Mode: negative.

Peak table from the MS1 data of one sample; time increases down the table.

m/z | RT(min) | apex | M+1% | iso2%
997.098 | 3.40 | 2.4e1 | - | -
499.972 | 3.41 | 3.7e1 | - | -
1412.179 | 3.41 | 3.1e1 | - | -
920.084 | 3.42 | 5.8e1 | - | -
921.072 | 3.42 | 5.4e1 | - | -
935.070 | 3.42 | 4.6e1 | - | -
1049.005 | 3.42 | 3.1e1 | - | -
345.908 | 3.42 | 2.8e1 | - | -
247.841 | 3.42 | 2.5e1 | - | -
311.923 | 3.42 | 2.0e1 | - | -
705.072 | 3.42 | 2.0e1 | - | -
501.976 | 3.42 | 1.3e1 | - | -
687.987 | 3.42 | 8.6e0 | - | -
489.022 | 3.43 | 3.9e1 | - | -
421.039 | 3.43 | 2.5e1 | - | -
595.930 | 3.43 | 1.4e1 | - | -
547.982 | 3.43 | 4.8e1 | - | -
543.977 | 3.43 | 2.6e1 | - | -
535.029 | 3.44 | 2.1e1 | - | -
387.119 | 3.45 | 2.2e1 | - | -
265.074 | 3.45 | 1.3e1 | - | -
452.049 | 3.47 | 5.0e1 | - | -
152.896 | 3.48 | 1.3e1 | - | -
436.034 | 3.49 | 3.2e1 | - | -
162.988 | 3.49 | 1.5e1 | - | -
146.943 | 3.49 | 1.1e1 | - | -
118.995 | 3.49 | 7.1e0 | - | -
267.088 | 3.50 | 3.4e1 | - | -
112.990 | 3.50 | 7.1e0 | - | -
101.940 | 3.50 | 5.1e0 | - | -
160.042 | 3.51 | 5.2e1 | - | -
223.064 | 3.52 | 4.4e1 | - | -
489.148 | 3.52 | 1.2e1 | - | -
102.950 | 3.53 | 2.0e1 | - | -
144.048 | 3.53 | 1.4e1 | - | -
385.109 | 3.54 | 5.3e1 | - | -
530.041 | 3.54 | 3.2e1 | - | -
1216.397 | 3.54 | 2.5e1 | - | -
509.030 | 3.54 | 7.5e0 | - | -
247.063 | 3.55 | 6.2e1 | - | -
464.073 | 3.55 | 1.1e1 | - | -
293.123 | 3.56 | 4.3e1 | - | -
156.896 | 3.56 | 6.7e0 | - | -
495.087 | 3.56 | 6.1e0 | - | -
103.920 | 3.57 | 1.6e1 | - | -
134.990 | 3.57 | 1.3e1 | - | -
195.070 | 3.58 | 1.0e1 | - | -
565.042 | 3.58 | 8.1e0 | - | -
178.977 | 3.59 | 7.1e0 | - | -
323.134 | 3.59 | 4.9e1 | - | -
135.045 | 3.59 | 7.4e0 | - | -
1376.961 | 3.60 | 2.8e1 | 114 | -
396.134 | 3.60 | 1.8e1 | - | -
158.930 | 3.60 | 3.0e0 | - | -
175.064 | 3.61 | 1.9e1 | - | -
162.896 | 3.61 | 8.1e0 | - | -
538.129 | 3.62 | 7.1e0 | - | -
448.061 | 3.63 | 2.9e1 | - | -
973.267 | 3.63 | 8.1e0 | - | -
1377.955 | 3.64 | 1.1e1 | - | -
145.929 | 3.64 | 5.2e0 | - | -
1448.974 | 3.65 | 1.0e1 | - | -
118.988 | 3.65 | 8.1e0 | - | -
112.986 | 3.65 | 7.1e0 | - | -
161.898 | 3.65 | 6.1e0 | - | -
1537.011 | 3.66 | 2.4e1 | - | -
206.973 | 3.66 | 1.6e1 | - | -
1224.426 | 3.66 | 8.1e0 | - | -
178.982 | 3.67 | 1.1e1 | - | -
102.950 | 3.68 | 2.2e1 | - | -
785.151 | 3.68 | 1.2e1 | - | -
1536.533 | 3.68 | 1.0e1 | - | -
162.899 | 3.68 | 5.1e0 | - | -
1230.373 | 3.68 | 3.0e0 | - | -
371.099 | 3.69 | 3.3e1 | - | -
183.016 | 3.69 | 2.0e1 | - | -
487.116 | 3.70 | 1.6e1 | - | -
1383.953 | 3.70 | 1.1e1 | - | -
449.047 | 3.71 | 1.7e1 | - | -
162.982 | 3.71 | 1.1e1 | - | -
355.103 | 3.72 | 5.5e1 | - | -
130.085 | 3.72 | 1.3e1 | - | -
500.010 | 3.72 | 8.7e0 | - | -
451.041 | 3.73 | 3.2e1 | - | -
386.111 | 3.74 | 2.4e1 | - | -
933.249 | 3.74 | 2.1e1 | - | -
809.174 | 3.74 | 2.1e1 | - | -
775.177 | 3.75 | 5.0e1 | - | -
938.041 | 3.75 | 1.7e1 | - | -
1136.318 | 3.75 | 1.4e1 | - | -
206.977 | 3.75 | 1.1e1 | - | -
174.881 | 3.75 | 5.1e0 | - | -
1241.335 | 3.75 | 4.3e1 | - | -
917.255 | 3.75 | 2.8e1 | - | -
744.079 | 3.76 | 5.1e1 | - | -
804.201 | 3.76 | 1.9e1 | - | -
161.048 | 3.77 | 2.8e1 | - | -
259.077 | 3.77 | 2.5e1 | - | -
101.025 | 3.77 | 2.0e1 | - | -
907.101 | 3.81 | 1.4e1 | - | -
808.180 | 3.83 | 5.1e1 | - | -
425.067 | 3.83 | 5.1e1 | - | -
922.107 | 3.83 | 5.1e1 | - | -
812.299 | 3.83 | 4.1e1 | - | -
895.102 | 3.83 | 2.2e1 | - | -
921.123 | 3.83 | 1.5e1 | - | -
793.204 | 3.84 | 6.2e1 | - | -
277.077 | 3.84 | 4.1e1 | - | -
484.040 | 3.84 | 4.0e1 | - | -
289.073 | 3.84 | 2.0e1 | - | -
526.039 | 3.85 | 6.1e1 | - | -
116.928 | 3.85 | 5.3e1 | - | -
1215.267 | 3.85 | 4.9e1 | - | -
386.353 | 3.85 | 4.8e1 | - | -
823.157 | 3.85 | 3.6e1 | - | -
867.167 | 3.85 | 3.6e1 | - | -
857.296 | 3.85 | 3.1e1 | - | -
535.038 | 3.85 | 2.4e1 | - | -
893.117 | 3.85 | 2.3e1 | 63 | -
113.025 | 3.85 | 2.2e1 | - | -
1649.280 | 3.85 | 2.2e1 | - | -
506.046 | 3.85 | 2.0e1 | - | -
838.127 | 3.85 | 1.6e1 | - | -
305.962 | 3.86 | 2.9e1 | - | -
486.050 | 3.86 | 2.8e1 | - | -
629.958 | 3.86 | 2.5e1 | - | -
371.107 | 3.86 | 2.3e1 | - | -
415.091 | 3.86 | 2.2e1 | - | -
630.966 | 3.86 | 1.7e1 | - | -
580.028 | 3.86 | 1.3e1 | - | -
860.124 | 3.86 | 5.2e1 | - | -
537.005 | 3.86 | 2.8e1 | - | -
509.974 | 3.87 | 2.4e1 | - | -
511.012 | 3.87 | 1.8e1 | - | -
646.970 | 3.88 | 2.5e1 | - | -
193.052 | 3.88 | 1.6e1 | - | -
594.157 | 3.89 | 3.9e1 | - | -
717.111 | 3.89 | 3.9e1 | - | -
567.082 | 3.89 | 2.0e1 | - | -
400.084 | 3.93 | 1.2e1 | - | -
978.091 | 3.94 | 4.1e1 | - | -
152.898 | 3.94 | 2.4e1 | - | -
711.096 | 3.95 | 3.9e1 | - | -
183.014 | 3.95 | 1.8e1 | - | -
541.029 | 3.95 | 1.6e1 | - | -
927.115 | 3.95 | 1.3e1 | - | -
857.140 | 3.95 | 1.2e1 | - | -
885.117 | 3.97 | 9.1e0 | - | -
917.255 | 3.97 | 2.8e1 | - | -
916.085 | 3.97 | 2.6e1 | - | -
605.072 | 3.97 | 2.3e1 | - | -
453.104 | 3.97 | 1.8e1 | - | -
118.992 | 3.97 | 6.1e0 | - | -
439.036 | 3.98 | 5.3e1 | - | -
785.201 | 3.98 | 5.2e1 | - | -
549.077 | 3.98 | 3.7e1 | - | -
116.927 | 3.98 | 3.0e1 | - | -
755.213 | 3.98 | 1.3e1 | - | -
208.042 | 3.98 | 1.3e1 | - | -
164.049 | 3.99 | 4.4e1 | - | -
827.175 | 3.99 | 2.6e1 | - | -
521.180 | 3.99 | 2.6e1 | - | -
526.058 | 3.99 | 1.1e1 | - | -
451.057 | 3.99 | 7.1e0 | - | -
427.998 | 4.00 | 3.8e1 | - | -
121.030 | 4.00 | 2.2e1 | - | -
103.921 | 4.00 | 9.1e0 | - | -
209.044 | 4.01 | 2.5e1 | - | -
736.149 | 4.01 | 1.7e1 | - | -
153.092 | 4.03 | 5.0e1 | - | -
161.049 | 4.03 | 5.0e1 | - | -
841.304 | 4.03 | 4.0e1 | - | -
486.117 | 4.03 | 3.7e1 | - | -
532.123 | 4.03 | 1.9e1 | - | -
552.175 | 4.04 | 3.5e1 | - | -
813.318 | 4.04 | 2.8e1 | - | -
811.283 | 4.05 | 2.8e1 | - | -
381.075 | 4.05 | 1.1e1 | - | -
370.089 | 4.06 | 6.2e1 | - | -
811.300 | 4.06 | 2.4e1 | - | -
146.939 | 4.06 | 1.4e1 | - | -
976.375 | 4.07 | 7.1e0 | - | -
547.152 | 4.07 | 7.1e0 | - | -
498.143 | 4.08 | 1.9e1 | - | -
206.976 | 4.08 | 1.7e1 | - | -
520.188 | 4.08 | 1.2e1 | - | -
102.949 | 4.09 | 2.3e1 | - | -
178.036 | 4.09 | 4.1e0 | - | -
403.161 | 4.11 | 1.9e1 | - | -
609.151 | 4.11 | 1.3e1 | - | -
436.039 | 4.12 | 1.4e1 | - | -
103.921 | 4.12 | 1.3e1 | - | -
709.191 | 4.13 | 1.8e1 | - | -
742.232 | 4.14 | 1.1e1 | - | -
536.179 | 4.14 | 6.1e0 | - | -
371.117 | 4.14 | 1.7e1 | - | -
667.181 | 4.14 | 1.6e1 | - | -
162.987 | 4.14 | 1.1e1 | - | -
267.087 | 4.15 | 3.0e1 | - | -
477.055 | 4.15 | 2.9e1 | - | -
